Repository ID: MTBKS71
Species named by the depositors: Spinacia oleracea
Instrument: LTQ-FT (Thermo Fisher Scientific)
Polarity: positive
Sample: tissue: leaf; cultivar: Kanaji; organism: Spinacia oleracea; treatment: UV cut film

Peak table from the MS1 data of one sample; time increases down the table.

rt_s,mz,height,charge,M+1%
2964,394.872,1.0e4,-,-
2964,1219.784,9.4e3,-,-
2964,1067.574,7.5e3,-,-
2964,460.685,7.1e3,-,-
2965,614.242,1.3e4,-,-
2967,614.275,9.4e3,-,-
2967,812.421,7.0e3,-,-
2969,236.184,1.7e4,-,-
2969,691.050,1.0e4,-,-
2969,789.768,7.7e3,-,-
2975,599.411,1.5e4,1,43
2975,633.417,1.1e4,-,-
2975,617.421,9.1e3,1,56
2981,541.283,1.0e4,-,-
2987,691.001,1.3e4,-,-
2987,552.804,1.2e4,-,-
2987,789.710,1.0e4,-,-
2987,394.865,8.3e3,-,-
2987,460.671,7.8e3,-,-
2989,614.232,1.3e4,-,-
2989,552.811,1.1e4,-,-
2989,502.557,8.4e3,-,-
2989,460.678,7.2e3,-,-
2991,616.503,7.3e3,1,22
2992,691.030,1.3e4,-,-
2992,614.252,1.2e4,-,-
2992,552.828,1.1e4,-,-
2992,789.744,9.2e3,-,-
2992,394.881,7.6e3,-,-
2992,502.572,7.5e3,-,-
2992,425.255,7.3e3,-,-
2992,460.693,6.8e3,-,-
2996,615.500,1.5e4,-,-
2996,777.554,1.2e4,-,-
2996,1385.830,8.9e3,1,104
2998,236.184,2.1e4,-,-
3000,614.259,1.2e4,-,-
3000,552.836,1.1e4,-,-
3002,460.696,8.3e3,-,-
3002,921.380,6.6e3,-,-
3004,799.536,1.2e4,1,56
3004,541.283,9.6e3,-,-
3006,309.998,2.3e4,-,-
3006,815.510,9.2e3,-,-
3008,789.771,9.7e3,-,-
3008,691.063,8.1e3,-,-
3009,502.579,8.2e3,-,-
3009,583.416,7.2e3,1,36
3017,614.276,1.2e4,-,-
3017,1105.670,9.6e3,-,-
3017,425.273,8.1e3,-,-
3017,394.896,7.4e3,-,-
3019,702.216,1.7e4,1,43
3020,921.393,7.1e3,-,-
3022,1253.535,1.5e4,1,88
3022,698.559,1.0e4,1,45
3022,970.613,8.8e3,1,52
3024,469.355,9.8e3,-,-
3025,619.437,2.5e4,1,52
3025,350.117,1.7e4,-,-
3025,1218.781,1.3e4,-,-
3025,311.995,1.2e4,-,-
3025,618.430,1.0e4,-,-
3025,394.873,9.6e3,-,-
3025,502.561,9.0e3,-,-
3025,607.267,9.0e3,-,-
3025,625.277,8.9e3,-,-
3025,425.246,8.4e3,-,-
3025,203.098,7.5e3,-,-
3025,562.339,6.9e3,2,34
3027,601.427,7.7e3,1,52
3027,378.030,6.8e3,-,-
3033,614.248,1.5e4,-,-
3033,552.827,1.3e4,-,-
3033,425.252,1.1e4,-,-
3033,502.569,1.0e4,-,-
3033,460.689,9.1e3,-,-
3033,1382.013,8.5e3,-,-
3033,368.554,6.6e3,-,-
3034,540.948,2.0e4,-,-
3034,691.022,1.6e4,-,-
3034,789.736,1.2e4,-,-
3034,394.878,1.1e4,-,-
3034,1105.618,8.8e3,-,-
3034,812.420,7.0e3,-,-
3036,1194.734,8.4e3,1,43
3038,236.184,2.0e4,-,-
3038,552.815,1.1e4,-,-
3039,202.435,1.3e4,-,-
3039,350.117,1.3e4,-,-
3039,1103.645,8.8e3,-,-
3039,602.480,7.6e3,1,38
3041,585.453,1.5e4,-,-
3041,879.727,1.1e4,-,-
3041,541.282,7.7e3,-,-
3043,394.888,9.5e3,-,-
3043,732.563,7.7e3,1,53
3043,381.036,6.9e3,-,-
3044,1193.730,1.0e4,-,-
3048,691.043,2.3e4,-,-
3048,614.259,2.3e4,-,-
3048,202.769,2.2e4,-,-
3048,425.258,1.4e4,-,-
3048,1382.036,1.3e4,-,-
3048,460.696,1.2e4,-,-
3048,368.561,1.1e4,-,-
3048,1191.742,7.5e3,-,-
3048,345.526,7.5e3,-,-
3050,691.035,2.2e4,-,-
3050,552.835,1.9e4,-,-
3050,655.278,1.8e4,1,34
3050,789.753,1.7e4,-,-
3050,394.885,1.4e4,-,-
3050,502.577,1.4e4,-,-
3050,879.729,1.1e4,1,61
3050,1200.769,9.9e3,1,78
3050,732.565,7.1e3,-,-
3050,673.289,7.0e3,-,-
3051,1102.643,1.1e4,2,108
3051,368.557,9.8e3,-,-
3053,614.276,2.1e4,-,-
3053,552.852,1.8e4,-,-
3053,1105.672,1.6e4,-,-
3053,639.283,1.3e4,1,33
3053,394.899,1.3e4,-,-
3053,1213.510,1.1e4,1,90
3053,460.702,1.0e4,-,-
3055,607.262,1.1e4,-,-
3055,425.263,1.1e4,-,-
3057,691.058,2.2e4,-,-
3057,308.001,2.0e4,-,-
3057,789.777,1.6e4,-,-
3057,921.402,1.1e4,-,-
3057,425.270,1.0e4,-,-
3057,202.431,8.8e3,3,25
3057,617.422,8.2e3,-,-
3058,552.845,1.5e4,-,-
3058,1105.642,1.4e4,-,-
3058,921.373,1.3e4,-,-
3058,202.433,1.1e4,3,20
3060,394.893,1.3e4,-,-
3060,502.592,1.3e4,-,-
3060,460.707,9.1e3,-,-
3060,1270.746,8.1e3,-,-
3062,614.263,1.8e4,-,-
3062,394.887,1.4e4,-,-
3062,460.697,9.9e3,-,-
3062,930.620,8.8e3,-,-
3062,304.152,8.4e3,-,-
3064,629.276,1.8e4,1,49
3064,1217.576,1.1e4,-,-
3064,645.250,1.0e4,-,-
3065,934.645,8.8e3,-,-
3067,1269.743,7.0e3,-,-
3069,381.036,7.0e3,-,-
3071,350.118,1.4e4,1,26
3071,1105.626,1.2e4,-,-
3072,552.827,1.7e4,-,-
3072,368.557,8.9e3,-,-
3072,394.869,6.8e3,-,-
3074,236.184,2.2e4,-,-
3074,611.289,1.4e4,1,18
3074,311.995,8.3e3,-,-
3076,381.036,7.8e3,-,-
3077,789.734,1.2e4,-,-
3077,552.820,1.2e4,-,-
3077,614.236,1.2e4,-,-
3077,394.880,9.1e3,-,-
3077,469.355,9.1e3,-,-
3077,425.251,6.8e3,-,-
3079,1142.661,7.5e3,-,-
3081,614.273,1.6e4,-,-
3081,552.850,1.5e4,-,-
3081,619.438,1.2e4,-,-
3081,789.776,1.2e4,-,-
3081,425.270,1.1e4,-,-
3081,368.565,7.4e3,-,-
3082,778.548,1.1e4,-,-
3082,311.995,9.0e3,-,-
3084,601.427,1.2e4,1,43
3084,502.577,1.1e4,-,-
3084,368.559,7.8e3,-,-
3086,350.117,1.5e4,-,-
3087,617.421,9.6e3,-,-
3087,618.430,7.2e3,-,-
3089,792.564,2.5e4,1,46
3089,898.555,7.1e3,1,58
3089,775.538,7.0e3,1,53
3091,425.262,9.1e3,-,-
3093,236.184,2.1e4,-,-
3093,1105.628,7.1e3,-,-
3094,381.036,9.5e3,-,-
3094,460.706,8.8e3,-,-
3096,540.614,2.1e4,-,-
3096,541.282,9.2e3,-,-
3096,810.889,8.6e3,-,-
3101,394.888,9.0e3,-,-
3101,821.409,8.9e3,-,-
3103,614.263,1.5e4,-,-
3103,502.582,8.4e3,-,-
3103,425.264,7.8e3,-,-
3103,460.701,7.1e3,-,-
3106,811.921,2.2e4,-,-
3106,552.850,1.3e4,-,-
3106,1382.058,8.7e3,-,-
3106,460.710,7.5e3,-,-
3108,1253.535,1.6e4,1,66
3110,350.117,1.6e4,-,-
3110,607.267,8.9e3,-,-
3110,821.910,8.6e3,-,-
3110,663.455,7.9e3,-,-
3110,502.571,7.4e3,-,-
3112,614.274,1.6e4,-,-
3112,1105.670,1.3e4,-,-
3112,789.767,1.3e4,-,-
3112,502.588,9.5e3,-,-
3112,726.362,9.5e3,-,-
3112,425.271,8.8e3,-,-
3112,460.705,8.7e3,-,-
3114,810.387,9.1e3,-,-
3115,691.024,1.2e4,-,-
3115,311.995,1.2e4,-,-
3115,789.738,9.0e3,-,-
3115,425.252,7.3e3,-,-
3117,236.184,1.8e4,-,-
3117,394.878,7.5e3,-,-
3119,541.282,7.5e3,-,-
3123,1042.483,7.1e3,-,-
3123,614.285,7.0e3,-,-
3125,614.267,1.4e4,-,-
3125,691.053,1.3e4,-,-
3125,732.564,1.0e4,-,-
3125,394.892,1.0e4,-,-
3125,425.268,9.0e3,-,-
3125,610.213,8.7e3,1,38
3125,812.421,6.9e3,-,-
3125,368.565,6.9e3,-,-
3126,1038.489,2.0e4,1,59
3126,750.524,9.6e3,1,50
3126,1093.596,6.6e3,1,59
3128,691.039,1.3e4,-,-
3128,1088.641,1.3e4,1,81
3128,460.696,8.7e3,-,-
3128,764.540,8.7e3,1,77
3130,1271.731,1.5e4,1,82
3132,460.680,6.9e3,-,-
3134,1041.489,1.3e4,-,-
3134,691.012,1.3e4,-,-
3134,394.870,8.8e3,-,-
3134,615.500,8.1e3,-,-
3134,694.498,6.9e3,-,-
3136,350.117,1.5e4,-,-
3136,425.256,8.4e3,-,-
3136,1105.623,7.9e3,-,-
3136,541.281,7.5e3,-,-
3136,368.561,7.1e3,-,-
3138,691.027,1.4e4,-,-
3138,961.589,1.3e4,1,59
3138,789.745,9.3e3,-,-
3138,502.571,8.2e3,-,-
3138,585.432,7.5e3,1,29
3139,956.634,2.3e4,1,65
3139,1280.219,9.7e3,1,44
3141,394.890,9.0e3,-,-
3143,236.184,2.1e4,-,-
3143,460.702,8.2e3,-,-
3145,691.045,1.4e4,-,-
3145,789.762,1.0e4,-,-
3145,502.578,8.9e3,-,-
3145,601.427,8.4e3,-,-
3145,612.210,8.0e3,-,-
3145,1280.722,7.9e3,-,-
3145,1382.044,7.7e3,-,-
3147,552.836,1.1e4,-,-
3147,789.752,8.4e3,-,-
3149,1215.536,7.3e3,1,71
3149,381.036,6.6e3,-,-
3151,1123.622,2.1e4,1,65
3151,614.243,1.1e4,-,-
3151,552.816,9.1e3,-,-
3151,394.873,7.4e3,-,-
3151,502.562,7.4e3,-,-
3154,1126.692,2.2e4,-,-
3154,614.273,1.1e4,-,-
3154,691.056,1.1e4,-,-
3154,775.538,9.6e3,1,45
3154,552.847,9.4e3,-,-
3154,554.177,9.0e3,-,-
3154,921.401,7.7e3,-,-
3156,1105.672,1.3e4,-,-
3156,806.581,1.1e4,1,52
3156,757.527,9.6e3,1,52
3158,797.520,1.7e4,1,50
3158,1383.815,9.5e3,1,89
3158,1197.683,8.4e3,2,131
3160,813.494,9.1e3,1,51
3162,789.769,1.1e4,-,-
3163,691.047,1.4e4,-,-
3163,614.266,1.3e4,-,-
3163,502.585,8.8e3,-,-
3163,1106.672,7.7e3,1,46
3163,1269.744,7.0e3,1,64
3163,541.282,6.7e3,-,-
3165,1215.571,1.5e4,1,88
3165,841.467,9.1e3,1,66
3165,394.898,9.1e3,-,-
3165,425.274,8.6e3,-,-
3167,394.891,9.3e3,-,-
3167,460.707,7.3e3,-,-
3169,552.824,8.9e3,-,-
3170,691.030,1.3e4,-,-
3170,394.884,9.2e3,-,-
3170,789.745,8.9e3,-,-
3174,614.249,9.8e3,-,-
3176,1105.652,1.2e4,-,-
3177,789.759,1.0e4,-,-
3179,552.843,9.9e3,-,-
3179,394.889,9.1e3,-,-
3179,425.265,8.1e3,-,-
3179,460.700,7.1e3,-,-
3181,771.504,2.1e4,1,50
3183,1357.799,1.6e4,1,92
3183,614.278,1.2e4,-,-
3183,787.478,1.1e4,1,57
3183,552.852,9.6e3,-,-
3183,1184.677,9.5e3,2,149
3183,460.709,6.9e3,-,-
3185,587.469,1.7e4,1,33
3185,780.564,1.2e4,1,46
3185,749.522,8.4e3,-,-
3185,750.526,7.3e3,-,-
3185,1124.565,7.0e3,1,50
3185,311.995,6.8e3,-,-
3187,1186.178,6.9e3,-,-
3189,425.261,7.1e3,-,-
3191,599.395,1.9e4,1,39
3191,614.265,1.3e4,-,-
3191,199.807,9.7e3,3,49
3193,639.404,1.4e4,1,51
3193,299.705,1.1e4,2,29
3193,851.596,8.1e3,1,54
3193,1382.045,8.1e3,-,-
3193,1118.625,8.0e3,2,148
3193,1105.634,7.5e3,-,-
3194,1225.701,2.3e4,1,79
3194,552.834,1.1e4,-,-
3194,1255.820,8.3e3,1,73
3194,921.372,7.7e3,-,-
3196,614.251,1.2e4,-,-
3196,552.827,9.4e3,-,-
3200,614.273,9.3e3,-,-
3200,691.058,8.9e3,-,-
3200,552.848,7.9e3,-,-
3200,394.896,6.6e3,-,-
3202,236.184,2.0e4,-,-
3203,552.815,9.2e3,-,-
3203,394.877,8.1e3,-,-
3203,502.564,6.7e3,-,-
3205,350.118,1.4e4,-,-
3205,789.751,9.7e3,-,-
3205,633.417,6.7e3,-,-
3207,502.572,8.0e3,-,-
3211,691.024,1.3e4,-,-
3211,614.242,1.1e4,-,-
3213,565.406,1.2e4,1,44
3213,1110.628,1.2e4,2,116
3213,691.001,9.6e3,-,-
3213,614.229,8.5e3,-,-
3217,691.034,1.2e4,-,-
3217,614.254,1.2e4,-,-
3217,552.825,1.0e4,-,-
3217,394.879,9.5e3,-,-
3217,789.736,9.2e3,-,-
3217,425.253,8.5e3,-,-
3217,1382.025,7.5e3,-,-
3217,460.689,7.1e3,-,-
3220,311.995,7.8e3,-,-
3220,394.882,6.6e3,-,-
3222,552.845,8.8e3,-,-
3222,502.575,8.2e3,-,-
3224,236.184,2.2e4,1,11
3224,614.270,1.1e4,-,-
3224,691.048,1.0e4,-,-
3224,789.766,8.3e3,-,-
3224,541.282,8.2e3,-,-
3224,425.266,7.2e3,-,-
3224,502.587,7.0e3,-,-
3226,394.885,8.1e3,-,-
3226,425.257,7.9e3,-,-
3226,368.557,7.2e3,-,-
3230,813.494,1.3e4,1,58
3230,691.022,9.7e3,-,-
3232,1197.684,1.3e4,2,118
3238,614.244,1.0e4,-,-
3238,789.735,7.6e3,-,-
3240,877.626,7.3e3,-,-
3242,1154.566,6.7e3,1,66
3246,236.184,1.8e4,-,-
3246,1385.822,1.8e4,1,36
3246,1009.714,8.2e3,-,-
